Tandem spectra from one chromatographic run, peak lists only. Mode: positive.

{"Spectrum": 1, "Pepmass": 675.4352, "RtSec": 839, "mz_values": [117.082, 133.077, 177.099, 203.116, 229.198, 255.133, 257.231, 308.170, 511.369, 531.308, 652.737, 672.072, 672.417, 672.747, 673.081, 673.407, 673.734, 675.437], "intensity_values": [7, 9, 12, 7, 7, 7, 10, 7, 7, 7, 8, 9, 19, 12, 12, 18, 12, 100]}

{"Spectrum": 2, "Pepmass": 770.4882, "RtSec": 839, "mz_values": [146.087, 147.088, 166.080, 175.122, 226.935, 227.106, 231.930, 233.124, 235.131, 236.166, 352.241, 661.065, 704.802, 717.072, 726.462, 735.860, 746.109, 770.489], "intensity_values": [7, 7, 7, 11, 7, 7, 8, 7, 9, 7, 7, 8, 7, 7, 9, 8, 7, 100]}

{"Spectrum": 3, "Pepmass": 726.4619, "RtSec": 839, "mz_values": [117.083, 141.156, 159.128, 177.100, 188.093, 199.190, 221.122, 257.231, 274.139, 286.191, 315.269, 377.868, 685.389, 690.454, 693.398, 701.417, 723.083, 726.466], "intensity_values": [9, 9, 10, 16, 9, 18, 12, 9, 8, 8, 9, 8, 11, 10, 8, 17, 9, 100]}

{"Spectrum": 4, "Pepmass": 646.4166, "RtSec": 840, "mz_values": [141.153, 161.105, 166.078, 175.117, 177.100, 199.193, 215.188, 348.182, 373.197, 466.799, 589.838, 643.117, 643.392, 643.719, 644.055, 644.394, 644.704, 646.416], "intensity_values": [17, 8, 7, 8, 9, 9, 7, 9, 11, 7, 11, 9, 9, 18, 28, 25, 7, 100]}

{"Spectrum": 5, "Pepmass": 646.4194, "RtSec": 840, "mz_values": [117.083, 147.091, 177.100, 233.162, 257.231, 283.155, 285.210, 417.233, 445.252, 636.368, 643.071, 643.138, 643.402, 643.725, 644.051, 644.388, 644.723, 646.421], "intensity_values": [11, 5, 7, 6, 5, 7, 5, 5, 7, 6, 8, 5, 12, 22, 14, 20, 11, 100]}

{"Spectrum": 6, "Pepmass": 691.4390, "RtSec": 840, "mz_values": [117.082, 141.154, 177.097, 210.100, 229.197, 231.109, 309.259, 327.195, 432.224, 624.924, 686.401, 687.429, 687.749, 688.080, 688.420, 688.726, 689.462, 691.439], "intensity_values": [14, 14, 17, 15, 15, 13, 15, 13, 12, 17, 12, 12, 16, 18, 18, 17, 15, 100]}

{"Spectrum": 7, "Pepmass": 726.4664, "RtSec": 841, "mz_values": [141.156, 173.088, 175.122, 177.102, 199.194, 228.157, 302.182, 389.223, 395.316, 409.712, 442.302, 554.065, 557.311, 655.399, 685.402, 722.765, 724.103, 726.470], "intensity_values": [11, 11, 12, 16, 12, 7, 7, 7, 8, 8, 7, 7, 8, 10, 8, 8, 10, 100]}

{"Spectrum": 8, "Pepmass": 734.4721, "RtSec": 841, "mz_values": [117.085, 141.157, 145.119, 177.101, 227.164, 308.699, 417.224, 680.441, 687.754, 692.456, 708.072, 723.532, 730.779, 731.448, 731.577, 732.122, 732.432, 734.474], "intensity_values": [21, 25, 15, 18, 21, 14, 21, 20, 22, 23, 16, 18, 24, 19, 14, 15, 22, 100]}

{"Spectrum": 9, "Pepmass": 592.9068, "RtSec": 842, "mz_values": [144.064, 151.086, 177.098, 195.112, 199.079, 286.881, 331.242, 393.272, 449.795, 488.905, 506.312, 590.023, 590.356, 591.018, 591.359], "intensity_values": [42, 71, 61, 100, 59, 40, 38, 40, 40, 40, 46, 82, 48, 45, 70]}

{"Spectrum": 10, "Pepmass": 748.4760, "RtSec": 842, "mz_values": [133.076, 177.096, 213.163, 231.122, 272.177, 278.198, 437.757, 445.244, 570.400, 595.382, 659.051, 712.408, 724.798, 725.445, 745.457, 746.114, 746.446, 748.476], "intensity_values": [8, 12, 9, 12, 12, 8, 8, 9, 8, 12, 9, 8, 8, 8, 19, 18, 13, 100]}

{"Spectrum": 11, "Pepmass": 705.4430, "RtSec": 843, "mz_values": [117.083, 141.153, 199.190, 226.930, 243.150, 264.186, 280.190, 327.175, 417.217, 473.278, 511.359, 645.517, 679.431, 702.085, 702.414, 702.763, 703.414, 705.451], "intensity_values": [13, 13, 14, 8, 7, 7, 7, 8, 10, 9, 8, 8, 8, 17, 22, 30, 12, 100]}

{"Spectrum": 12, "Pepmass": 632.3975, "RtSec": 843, "mz_values": [117.083, 141.154, 144.064, 158.951, 177.102, 199.193, 235.170, 287.135, 527.451, 531.357, 548.334, 629.052, 629.383, 629.447, 629.710, 630.057, 630.468, 632.400], "intensity_values": [30, 22, 19, 29, 19, 18, 17, 18, 17, 21, 20, 25, 27, 28, 40, 20, 23, 100]}

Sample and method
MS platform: maXis
Sample: run type: blank; method: aqueous extract, maXis
Data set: Human dataset
